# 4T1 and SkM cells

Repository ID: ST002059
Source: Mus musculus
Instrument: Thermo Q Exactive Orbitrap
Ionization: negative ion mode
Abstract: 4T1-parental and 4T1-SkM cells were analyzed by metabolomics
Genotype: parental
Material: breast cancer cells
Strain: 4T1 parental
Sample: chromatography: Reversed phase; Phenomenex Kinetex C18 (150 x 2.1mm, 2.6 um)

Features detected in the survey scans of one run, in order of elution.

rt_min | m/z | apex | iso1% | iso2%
0.75 | 99.924 | 6.1e4 | - | -
0.75 | 406.875 | 4.0e4 | - | -
0.75 | 362.051 | 3.9e4 | - | -
0.75 | 256.903 | 3.6e4 | - | -
0.75 | 380.852 | 3.4e4 | - | -
0.75 | 290.903 | 3.3e4 | - | -
0.75 | 450.837 | 3.1e4 | - | -
0.75 | 354.849 | 3.0e4 | - | -
0.75 | 356.846 | 2.9e4 | - | -
0.75 | 130.957 | 2.7e4 | - | -
0.75 | 100.932 | 1.1e5 | - | -
0.75 | 144.922 | 1.0e5 | - | -
0.75 | 382.849 | 2.7e4 | - | -
0.76 | 262.912 | 1.0e5 | - | -
0.76 | 178.948 | 1.0e5 | - | -
0.76 | 102.932 | 8.7e4 | - | -
0.76 | 368.890 | 8.6e4 | - | -
0.76 | 208.940 | 7.8e4 | - | -
0.76 | 162.934 | 6.9e4 | - | -
0.76 | 320.871 | 6.8e4 | - | -
0.76 | 178.942 | 6.6e4 | - | -
0.76 | 321.870 | 6.3e4 | - | -
0.76 | 389.857 | 6.2e4 | - | -
0.76 | 91.930 | 6.0e4 | - | -
0.76 | 216.937 | 5.9e4 | - | -
0.76 | 148.938 | 5.5e4 | - | -
0.76 | 136.931 | 5.3e4 | - | -
0.76 | 184.895 | 5.1e4 | - | -
0.76 | 379.829 | 4.9e4 | - | -
0.76 | 314.861 | 4.5e4 | - | -
0.76 | 401.876 | 4.5e4 | - | -
0.76 | 312.865 | 4.4e4 | - | -
0.76 | 218.946 | 4.3e4 | - | -
0.76 | 344.915 | 4.2e4 | - | -
0.76 | 376.834 | 4.1e4 | - | -
0.76 | 104.928 | 4.1e4 | - | -
0.76 | 253.882 | 4.0e4 | - | -
0.76 | 248.909 | 3.9e4 | - | -
0.76 | 378.830 | 3.9e4 | - | -
0.76 | 252.884 | 3.8e4 | - | -
0.76 | 129.870 | 3.7e4 | - | -
0.76 | 455.848 | 3.6e4 | - | -
0.76 | 196.921 | 3.4e4 | - | -
0.76 | 408.907 | 3.4e4 | - | -
0.76 | 333.889 | 3.3e4 | - | -
0.76 | 217.924 | 2.7e4 | - | -
0.77 | 180.899 | 9.1e4 | - | -
0.77 | 173.868 | 8.9e4 | - | -
0.77 | 221.946 | 8.5e4 | - | -
0.77 | 377.832 | 8.1e4 | - | -
0.77 | 154.898 | 7.4e4 | - | -
0.77 | 131.875 | 7.4e4 | - | -
0.77 | 326.904 | 7.1e4 | - | -
0.77 | 139.907 | 6.9e4 | - | -
0.77 | 250.888 | 6.7e4 | - | -
0.77 | 185.894 | 6.4e4 | - | -
0.77 | 134.046 | 6.2e4 | - | -
0.77 | 258.916 | 6.0e4 | - | -
0.77 | 175.865 | 5.9e4 | - | -
0.77 | 204.943 | 5.6e4 | - | -
0.77 | 137.891 | 5.6e4 | - | -
0.77 | 138.889 | 5.4e4 | - | -
0.77 | 172.870 | 4.9e4 | - | -
0.77 | 309.844 | 4.5e4 | - | -
0.77 | 138.891 | 4.3e4 | - | -
0.77 | 130.867 | 4.0e4 | - | -
0.77 | 628.056 | 3.9e4 | - | -
0.77 | 308.846 | 3.3e4 | - | -
0.77 | 266.882 | 3.3e4 | - | -
0.77 | 181.882 | 3.2e4 | - | -
0.77 | 140.886 | 3.1e4 | - | -
0.77 | 124.893 | 3.0e4 | - | -
0.77 | 222.983 | 2.9e4 | - | -
0.77 | 130.877 | 2.9e4 | - | -
0.77 | 311.841 | 2.4e4 | - | -
0.77 | 141.904 | 2.2e4 | - | -
0.77 | 101.023 | 1.0e5 | - | -
0.77 | 606.075 | 9.2e4 | - | -
0.77 | 125.034 | 9.1e4 | - | -
0.77 | 110.969 | 8.6e4 | - | -
0.77 | 141.029 | 6.4e4 | - | -
0.77 | 114.018 | 5.9e4 | - | -
0.77 | 102.018 | 4.8e4 | - | -
0.77 | 587.031 | 3.9e4 | - | -
0.77 | 127.050 | 3.8e4 | - | -
0.77 | 131.070 | 3.8e4 | - | -
0.77 | 143.045 | 3.2e4 | - | -
0.77 | 154.904 | 3.1e4 | - | -
0.77 | 138.030 | 2.6e4 | - | -
0.77 | 145.962 | 2.2e4 | - | -
0.77 | 119.024 | 2.0e4 | - | -
0.77 | 127.014 | 1.9e4 | - | -
0.78 | 107.024 | 9.5e4 | - | -
0.78 | 360.974 | 9.2e4 | - | -
0.78 | 152.977 | 9.0e4 | - | -
0.78 | 181.918 | 7.5e4 | - | -
0.78 | 103.039 | 7.0e4 | - | -
0.78 | 214.970 | 6.5e4 | - | -
0.78 | 350.945 | 6.5e4 | - | -
0.78 | 276.971 | 6.0e4 | - | -
0.78 | 208.946 | 5.3e4 | - | -
0.78 | 171.027 | 5.2e4 | - | -
0.78 | 180.920 | 5.0e4 | - | -
0.78 | 73.028 | 4.8e4 | - | -
0.78 | 272.930 | 4.2e4 | - | -
0.78 | 340.918 | 3.5e4 | - | -
0.78 | 132.029 | 3.2e4 | - | -
0.78 | 103.002 | 3.0e4 | - | -
0.78 | 155.045 | 3.0e4 | - | -
0.78 | 110.024 | 2.7e4 | - | -
0.78 | 158.081 | 2.1e4 | - | -
0.78 | 141.967 | 1.9e4 | - | -
0.78 | 254.917 | 1.1e5 | - | -
0.78 | 216.919 | 1.0e5 | - | -
0.78 | 244.888 | 6.6e4 | - | -
0.78 | 176.900 | 6.2e4 | - | -
0.78 | 238.990 | 6.1e4 | - | -
0.78 | 118.941 | 5.8e4 | - | -
0.78 | 579.027 | 5.8e4 | - | -
0.78 | 234.859 | 5.3e4 | - | -
0.78 | 171.946 | 5.2e4 | - | -
0.78 | 167.833 | 4.6e4 | - | -
0.78 | 236.856 | 3.4e4 | - | -
0.78 | 260.872 | 1.7e4 | - | -
0.79 | 289.010 | 7.0e4 | - | -
0.79 | 99.924 | 6.7e4 | - | -
0.79 | 166.974 | 2.3e4 | - | -
0.80 | 82.953 | 9.2e4 | - | -
0.80 | 71.012 | 9.2e4 | - | -
0.80 | 150.886 | 4.3e4 | - | -
0.80 | 302.856 | 3.5e4 | - | -
0.80 | 218.874 | 2.6e4 | - | -
0.80 | 84.950 | 2.5e4 | - | -
0.80 | 166.834 | 2.3e4 | - | -
0.80 | 332.846 | 2.3e4 | - | -
0.80 | 131.001 | 1.6e4 | - | -
0.80 | 342.875 | 1.6e4 | - | -
0.80 | 280.827 | 1.5e4 | - | -
0.80 | 310.843 | 1.4e4 | - | -
0.80 | 132.922 | 1.4e4 | - | -
0.80 | 229.019 | 1.3e4 | - | -
0.80 | 369.800 | 1.2e4 | - | -
0.81 | 152.883 | 4.8e4 | - | -
0.81 | 104.974 | 3.4e4 | - | -
0.81 | 220.871 | 2.9e4 | - | -
0.81 | 278.830 | 2.6e4 | - | -
0.82 | 96.921 | 7.5e4 | - | -
0.82 | 268.801 | 2.3e4 | - | -
0.82 | 210.842 | 2.0e4 | - | -
0.82 | 280.874 | 1.7e4 | - | -
0.82 | 292.828 | 1.6e4 | - | -
0.82 | 270.798 | 1.3e4 | - | -
0.82 | 325.839 | 1.3e4 | - | -
0.82 | 208.845 | 1.3e4 | - | -
0.82 | 242.918 | 1.0e4 | - | -
0.82 | 344.979 | 8.6e3 | - | -
0.82 | 222.915 | 8.2e4 | - | -
0.82 | 212.886 | 7.8e4 | - | -
0.82 | 234.868 | 7.5e4 | - | -
0.82 | 162.841 | 7.0e4 | - | -
0.82 | 164.839 | 5.8e4 | - | -
0.82 | 214.883 | 5.5e4 | - | -
0.82 | 274.887 | 4.8e4 | - | -
0.82 | 236.866 | 4.5e4 | - | -
0.82 | 188.865 | 3.7e4 | - | -
0.82 | 270.846 | 3.6e4 | - | -
0.82 | 272.843 | 3.6e4 | - | -
0.82 | 224.912 | 2.8e4 | - | -
0.82 | 284.916 | 2.5e4 | - | -
0.82 | 304.853 | 2.3e4 | - | -
0.82 | 209.004 | 2.1e4 | - | -
0.82 | 118.968 | 2.0e4 | - | -
0.82 | 187.884 | 2.0e4 | - | -
0.82 | 276.832 | 2.0e4 | - | -
0.82 | 205.839 | 1.9e4 | - | -
0.82 | 310.906 | 1.8e4 | - | -
0.82 | 276.992 | 1.8e4 | - | -
0.82 | 198.917 | 1.8e4 | - | -
0.82 | 276.884 | 1.7e4 | - | -
0.82 | 330.801 | 1.7e4 | - | -
0.82 | 266.804 | 1.6e4 | - | -
0.82 | 332.891 | 1.5e4 | - | -
0.82 | 186.886 | 1.4e4 | - | -
0.82 | 334.843 | 1.3e4 | - | -
0.82 | 328.804 | 1.3e4 | - | -
0.82 | 189.881 | 1.2e4 | - | -
0.82 | 176.909 | 1.2e4 | - | -
0.82 | 197.807 | 9.7e3 | - | -
0.82 | 168.831 | 9.7e3 | - | -
0.82 | 258.850 | 9.4e3 | - | -
0.82 | 135.044 | 9.2e3 | - | -
0.82 | 268.942 | 9.2e3 | - | -
0.82 | 133.872 | 7.2e3 | - | -
0.83 | 132.945 | 8.5e4 | - | -
0.83 | 194.946 | 5.3e4 | - | -
0.83 | 178.972 | 3.5e4 | - | -
0.83 | 189.863 | 3.3e4 | - | -
0.83 | 265.901 | 2.2e4 | - | -
0.83 | 246.960 | 2.2e4 | - | -
0.83 | 257.851 | 2.1e4 | - | -
